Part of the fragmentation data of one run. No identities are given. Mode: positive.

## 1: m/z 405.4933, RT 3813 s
Peak m/z:
217.9290; 252.1174; 268.9297; 275.2420; 293.1770; 294.1354; 295.1786; 321.1724; 322.2298; 335.2003; 336.1306; 344.2415; 349.2109; 359.0863; 360.0831; 377.1625; 386.3044; 388.1482
int:
94; 186; 201; 51; 659; 140; 48; 383; 73; 999; 162; 111; 94; 197; 81; 225; 181; 338

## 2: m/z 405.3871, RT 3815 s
Peak m/z:
226.9921; 246.1167; 268.7983; 293.1924; 295.1797; 317.2111; 320.2104; 321.2392; 332.3668; 334.2107; 335.1806; 336.7741; 337.0104; 344.2414; 345.2734; 361.2422; 373.0221; 387.2104
int:
143; 126; 54; 730; 141; 137; 105; 279; 192; 65; 999; 128; 45; 50; 145; 65; 65; 57

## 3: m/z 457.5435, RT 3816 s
Peak m/z:
240.9608; 261.0997; 275.0656; 289.1173; 311.1175; 313.0958; 314.1130; 356.0233; 369.2238; 373.0911; 389.1852; 411.2227; 412.3018; 420.4962; 426.3085
int:
120; 329; 104; 42; 48; 999; 78; 40; 176; 98; 158; 54; 65; 70; 46

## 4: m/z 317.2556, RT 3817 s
Peak m/z:
204.0541; 262.1424
int:
999; 161

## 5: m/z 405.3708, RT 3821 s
Peak m/z:
268.8896; 293.1224; 294.1169; 317.1486; 321.1676; 333.0862; 335.1858; 335.3403; 336.1915; 336.9289; 347.1447; 357.3973; 359.1484; 360.1797; 387.2414
int:
251; 999; 188; 74; 159; 175; 916; 446; 219; 101; 40; 91; 101; 144; 54

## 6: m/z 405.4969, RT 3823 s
Peak m/z:
206.0545; 207.0541; 263.0858; 277.0300; 291.1482; 293.1311; 317.0547; 321.2113; 333.0860; 334.2615; 335.1434; 335.2762; 336.2454; 337.0856; 341.0225; 358.9734; 359.1513; 370.7119
int:
75; 125; 148; 93; 200; 833; 110; 423; 112; 122; 999; 144; 295; 103; 78; 459; 226; 101

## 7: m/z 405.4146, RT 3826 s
Peak m/z:
248.1156; 268.8985; 291.2422; 293.0512; 293.2526; 320.2105; 335.2277; 336.1656; 336.7129; 359.2168; 360.3242; 387.1172
int:
49; 72; 145; 389; 343; 59; 999; 474; 144; 161; 87; 236

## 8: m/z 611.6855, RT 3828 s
Peak m/z:
331.1584; 337.0552; 357.2380; 369.2736; 407.0670; 443.3044; 475.0115; 496.3327; 525.8403; 554.9506; 567.2737; 595.9676; 600.9642; 601.5250; 606.3048; 607.4152; 608.3060; 609.4625
int:
999; 680; 418; 688; 470; 530; 592; 788; 796; 696; 607; 538; 519; 758; 851; 637; 416; 437

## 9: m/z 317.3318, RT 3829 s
Peak m/z:
249.7729
int:
999

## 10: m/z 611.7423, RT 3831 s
Peak m/z:
273.1346; 287.0542; 356.0639; 365.2416; 370.9969; 371.3370; 427.2553; 429.3013; 543.1808; 544.3797; 563.4130; 565.0867; 566.5865; 577.9306; 600.8647; 601.9607; 607.9935; 609.3705
int:
354; 209; 228; 202; 196; 282; 362; 407; 293; 453; 411; 250; 199; 555; 412; 450; 372; 999

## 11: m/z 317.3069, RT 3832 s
Peak m/z:
248.9603
int:
999

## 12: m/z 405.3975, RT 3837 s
Peak m/z:
268.9062; 277.1792; 282.8359; 293.1950; 294.3067; 295.0544; 321.1245; 331.2719; 335.1927; 336.2489; 347.2457; 349.0859; 359.0965; 379.2422; 381.9609; 387.2016
int:
267; 51; 61; 999; 102; 121; 190; 57; 929; 249; 174; 177; 407; 92; 106; 496

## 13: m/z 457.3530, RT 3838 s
Peak m/z:
253.1799; 261.0677; 261.1732; 275.0371; 304.9788; 313.1492; 343.2376; 369.1886; 371.1875; 373.0980; 389.0241; 389.2244; 390.0366; 411.3453; 420.1695; 425.3984; 438.2905; 441.7112
int:
48; 371; 44; 90; 60; 999; 119; 286; 71; 139; 106; 68; 73; 353; 89; 80; 60; 62

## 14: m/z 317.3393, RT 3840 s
Peak m/z:
295.3974; 300.8053
int:
462; 999

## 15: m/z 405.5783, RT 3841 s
Peak m/z:
207.1169; 261.0598; 266.9607; 268.8483; 277.0233; 293.1350; 294.0937; 300.3672; 317.1171; 321.1928; 335.2059; 345.0856; 347.0228; 348.0540; 360.2954; 377.1800; 378.1483; 387.2776
int:
135; 126; 48; 119; 63; 999; 56; 119; 161; 131; 977; 119; 75; 66; 82; 78; 78; 105

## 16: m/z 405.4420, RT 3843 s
Peak m/z:
225.1171; 231.8984; 277.1227; 289.1191; 291.1795; 293.1473; 295.1476; 314.1169; 321.1695; 331.1792; 335.2260; 337.1599; 349.0861; 359.2114; 359.9293; 360.1727; 369.2732; 370.1482
int:
112; 61; 316; 96; 223; 999; 114; 126; 593; 143; 712; 206; 104; 178; 117; 65; 130; 167

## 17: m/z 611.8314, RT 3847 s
Peak m/z:
312.1901; 331.1926; 389.3155; 466.3616; 467.8985; 469.3058; 474.9657; 505.3777; 525.8691; 543.3752; 544.4263; 553.4299; 587.3065; 589.8231; 597.1577; 600.7986; 608.3917; 609.4968
int:
318; 307; 359; 305; 370; 371; 462; 299; 999; 355; 787; 333; 424; 374; 361; 413; 434; 840

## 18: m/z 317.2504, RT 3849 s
Peak m/z:
248.8362
int:
999

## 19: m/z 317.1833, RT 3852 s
Peak m/z:
248.9915; 273.1170; 274.1169; 285.1725
int:
999; 645; 575; 150

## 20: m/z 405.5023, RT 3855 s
Peak m/z:
258.1796; 277.1792; 293.0544; 299.2416; 305.1886; 309.2109; 312.0543; 335.1796; 336.8290; 337.8291; 375.3359
int:
651; 250; 277; 306; 527; 505; 381; 999; 92; 69; 919

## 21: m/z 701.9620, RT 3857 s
Peak m/z:
365.1595; 414.3672; 420.2256; 431.3671; 457.3976; 458.2949; 475.3534; 493.3373; 540.4630; 541.3454; 547.4301; 561.3364; 591.4212; 657.5000; 658.5240; 683.5255; 684.4642; 684.6185
int:
74; 49; 81; 82; 114; 114; 61; 53; 72; 70; 71; 44; 187; 216; 49; 999; 745; 154

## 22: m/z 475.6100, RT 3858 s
Peak m/z:
249.0230; 293.1541; 347.2739; 365.2888; 366.2735; 391.3046; 420.3984; 431.3074; 441.2021; 457.3261; 458.3465; 459.2330
int:
50; 62; 61; 239; 45; 63; 54; 117; 55; 999; 287; 401

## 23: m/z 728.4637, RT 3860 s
Peak m/z:
347.0861; 409.2108; 409.7419; 427.2123; 500.2421; 537.6832; 576.3986; 585.8686; 609.4935; 610.4942; 616.8987; 649.3986; 662.8677; 678.5071; 687.1557; 704.8992; 713.3021; 717.4299
int:
234; 216; 180; 295; 285; 305; 221; 220; 365; 283; 230; 205; 188; 266; 999; 310; 244; 195

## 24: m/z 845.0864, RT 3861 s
Peak m/z:
380.0865; 501.3364; 519.3987; 551.8322; 569.2145; 590.4626; 641.3210; 679.2813; 688.5433; 700.3992; 715.5255; 750.0245; 786.7162; 786.9980; 796.9619; 806.8696; 826.2594; 834.9067
int:
520; 300; 500; 445; 402; 999; 361; 377; 363; 392; 377; 348; 398; 402; 403; 412; 328; 680

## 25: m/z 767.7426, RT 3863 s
Peak m/z:
375.1171; 556.0236; 557.3164; 573.0566; 591.5316; 606.3051; 647.7119; 657.4670; 678.8988; 699.9614; 701.8989; 703.8699; 709.4747; 727.6516; 729.8731; 734.4603; 758.0544; 758.7156
int:
570; 758; 544; 705; 581; 509; 589; 413; 439; 559; 685; 369; 351; 451; 648; 391; 999; 515

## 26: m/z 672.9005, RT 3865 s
Peak m/z:
202.0859; 455.3982; 474.3047; 490.7736; 491.2117; 515.1172; 539.7109; 552.4608; 574.6323; 575.5737; 625.3401; 636.6806; 642.7107; 647.7184; 649.4638; 653.8049; 655.2411; 663.2524
int:
481; 353; 504; 408; 362; 942; 432; 406; 502; 630; 867; 385; 564; 382; 405; 999; 574; 361

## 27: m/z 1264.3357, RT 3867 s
Peak m/z:
585.0862; 905.5323; 931.9565; 999.6077; 1053.2017; 1053.4160; 1053.6724; 1067.6895; 1125.3984; 1162.6554; 1171.4962; 1189.2107; 1189.5676; 1191.7427; 1225.8673; 1227.3682; 1227.8502; 1244.9879
int:
652; 711; 362; 430; 200; 412; 140; 999; 177; 207; 285; 207; 151; 275; 834; 331; 364; 289

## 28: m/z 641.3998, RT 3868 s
Peak m/z:
217.1434; 219.1166; 253.2108; 313.9292; 414.8679; 443.1483; 493.9592; 499.0233; 555.6485; 557.1815; 578.2106; 595.1432; 604.7336; 605.0486; 605.9507; 606.2762; 622.7916; 625.4297
int:
486; 378; 480; 421; 378; 369; 692; 644; 411; 673; 394; 941; 516; 727; 999; 519; 444; 454

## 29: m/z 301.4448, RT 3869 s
Peak m/z:
240.1982; 245.0014; 245.1951; 265.0861; 283.1163; 284.8349; 286.1462; 286.7126; 299.9290
int:
999; 575; 337; 331; 243; 181; 122; 438; 118

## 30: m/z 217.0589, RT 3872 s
Peak m/z:
213.5742
int:
999

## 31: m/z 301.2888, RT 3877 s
Peak m/z:
213.9916; 240.3017; 245.0588; 245.2238; 246.0542; 254.1782; 282.7078; 283.1794
int:
139; 67; 999; 371; 229; 184; 45; 289

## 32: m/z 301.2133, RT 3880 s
Peak m/z:
209.1167; 245.0122; 274.1794; 285.2416; 298.9918
int:
434; 999; 581; 452; 230

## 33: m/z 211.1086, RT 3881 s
Peak m/z:
200.5549
int:
999

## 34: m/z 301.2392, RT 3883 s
Peak m/z:
245.0680; 265.0529; 283.0393
int:
927; 302; 999

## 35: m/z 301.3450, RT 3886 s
Peak m/z:
227.0545; 241.2420; 265.0545; 280.7697
int:
974; 999; 821; 101

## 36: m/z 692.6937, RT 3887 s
Peak m/z:
274.2419; 290.1479; 302.0486; 368.1174; 414.2735; 444.9920; 480.0250; 487.0237; 565.2242; 575.4637; 606.8214; 626.3088; 639.4297; 645.5354; 651.8362; 656.0277; 658.3370; 659.2734
int:
866; 647; 565; 941; 805; 599; 615; 564; 656; 807; 553; 552; 856; 504; 803; 535; 999; 844

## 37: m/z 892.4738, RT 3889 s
Peak m/z:
576.1803; 613.7116; 621.8062; 671.6490; 681.8456; 722.9926; 817.3062; 821.0273; 829.3047; 842.6483; 853.9313; 855.8641; 859.9316; 860.7107; 872.3403; 873.5884; 882.8668; 883.7737
int:
842; 550; 575; 999; 412; 508; 365; 672; 503; 382; 390; 384; 691; 381; 362; 343; 407; 346

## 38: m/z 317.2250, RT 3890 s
Peak m/z:
225.1797; 255.1485; 256.0544; 273.9603; 297.9965; 300.1387; 302.0221; 306.1483; 314.8098; 315.0016
int:
235; 248; 290; 200; 454; 452; 257; 999; 187; 130

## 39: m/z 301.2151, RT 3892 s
Peak m/z:
214.1168; 223.1798; 225.0386; 245.1093; 258.0551; 283.2346; 286.9572
int:
102; 103; 307; 161; 99; 999; 98

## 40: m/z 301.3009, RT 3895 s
Peak m/z:
214.1163; 245.0021; 259.8044; 277.9603; 283.0922; 284.3048
int:
270; 286; 999; 257; 139; 623

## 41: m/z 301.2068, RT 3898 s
Peak m/z:
217.1161; 288.1777; 292.1478; 296.3531; 298.2350
int:
550; 333; 941; 999; 568

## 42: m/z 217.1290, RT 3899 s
Peak m/z:
214.3976
int:
999

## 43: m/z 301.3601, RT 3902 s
Peak m/z:
213.9908; 237.8984; 242.1477; 244.9985; 245.1527; 259.0543; 264.3046; 282.9604; 285.9294; 286.8670
int:
79; 55; 119; 999; 122; 153; 95; 103; 49; 61

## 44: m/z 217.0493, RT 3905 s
Peak m/z:
210.8345
int:
999

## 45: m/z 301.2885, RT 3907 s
Peak m/z:
232.8358; 245.0209; 245.1380; 283.1176; 284.1146
int:
265; 999; 324; 258; 165

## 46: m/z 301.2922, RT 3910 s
Peak m/z:
204.1168; 227.0544; 241.0520; 245.0364; 245.2210; 245.9595; 282.2422; 283.1455; 283.8983; 286.7719
int:
565; 122; 51; 378; 289; 206; 999; 132; 419; 192

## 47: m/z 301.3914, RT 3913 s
Peak m/z:
245.0408; 246.1794; 255.0860; 264.9914; 283.7720
int:
999; 162; 203; 253; 147

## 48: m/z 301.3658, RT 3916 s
Peak m/z:
223.1793; 244.9718; 245.1384; 260.7382; 283.2076; 285.0543
int:
943; 999; 84; 84; 115; 469

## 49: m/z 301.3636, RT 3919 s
Peak m/z:
207.1471; 245.0422; 265.1484; 286.0826
int:
197; 999; 315; 105

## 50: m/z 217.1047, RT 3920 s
Peak m/z:
207.0846
int:
999

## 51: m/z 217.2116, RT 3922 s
Peak m/z:
206.5857
int:
999

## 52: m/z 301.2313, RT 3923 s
Peak m/z:
220.9300; 240.1479; 242.0840; 245.0349; 255.1480; 259.9608; 280.9607; 285.7737; 288.8005
int:
355; 232; 132; 999; 900; 514; 233; 424; 172

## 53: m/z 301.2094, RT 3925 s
Peak m/z:
214.1488; 238.1479; 245.0358; 245.1505; 258.0843; 260.8354; 263.2733; 273.1180; 283.1160
int:
332; 534; 437; 66; 83; 522; 530; 999; 282

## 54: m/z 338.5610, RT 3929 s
Peak m/z:
209.1462; 212.2037; 219.1168; 221.0848; 224.2421; 233.2389; 240.1588; 251.1795; 254.3070; 255.0860; 256.1796; 282.3289; 296.8355; 303.2343; 317.8044; 321.3173; 322.2537; 325.8708
int:
45; 166; 136; 119; 63; 87; 150; 54; 97; 72; 46; 132; 53; 999; 53; 959; 145; 56

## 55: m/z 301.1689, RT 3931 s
Peak m/z:
244.9744; 246.1758; 258.0859; 282.2077; 282.9296; 285.1473
int:
733; 191; 849; 173; 999; 429

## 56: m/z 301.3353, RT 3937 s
Peak m/z:
245.0118; 280.8599; 283.2422
int:
419; 80; 999

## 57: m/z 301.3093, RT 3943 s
Peak m/z:
229.9923; 245.0596; 245.1803; 245.8981
int:
581; 999; 221; 219

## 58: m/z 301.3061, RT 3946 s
Peak m/z:
205.0829; 245.0842; 255.0862; 255.9633; 277.7417; 283.7734
int:
152; 117; 910; 416; 344; 999

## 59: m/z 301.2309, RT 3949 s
Peak m/z:
223.0546; 244.2081; 245.1481; 264.1482; 269.1159
int:
999; 129; 736; 398; 353

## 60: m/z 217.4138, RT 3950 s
Peak m/z:
205.1168
int:
999

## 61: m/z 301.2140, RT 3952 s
Peak m/z:
242.1796; 245.0669; 280.8669; 282.1159; 283.2717
int:
736; 999; 879; 280; 264

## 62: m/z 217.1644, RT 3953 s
Peak m/z:
202.8344
int:
999

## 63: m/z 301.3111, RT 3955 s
Peak m/z:
227.0490; 244.2419; 245.0678; 246.1176; 283.2733
int:
48; 551; 972; 352; 999

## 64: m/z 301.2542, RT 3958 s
Peak m/z:
245.0231; 253.8050; 257.1783; 277.9276; 282.0857; 283.2385; 288.9225
int:
355; 119; 176; 118; 999; 435; 67

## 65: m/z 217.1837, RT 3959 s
Peak m/z:
202.9920
int:
999

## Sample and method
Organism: Salinispora
Instrument: amaZon X
Preparation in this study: Crude extracts of Salinispora cultures analysed by LC-MS/MS in positive mode on an amaZon X ion-trap instrument.
Material: crude extract of culture
Method: positive mode, amaZon X ion trap
Title: Salinispora species from Brazil
Accession: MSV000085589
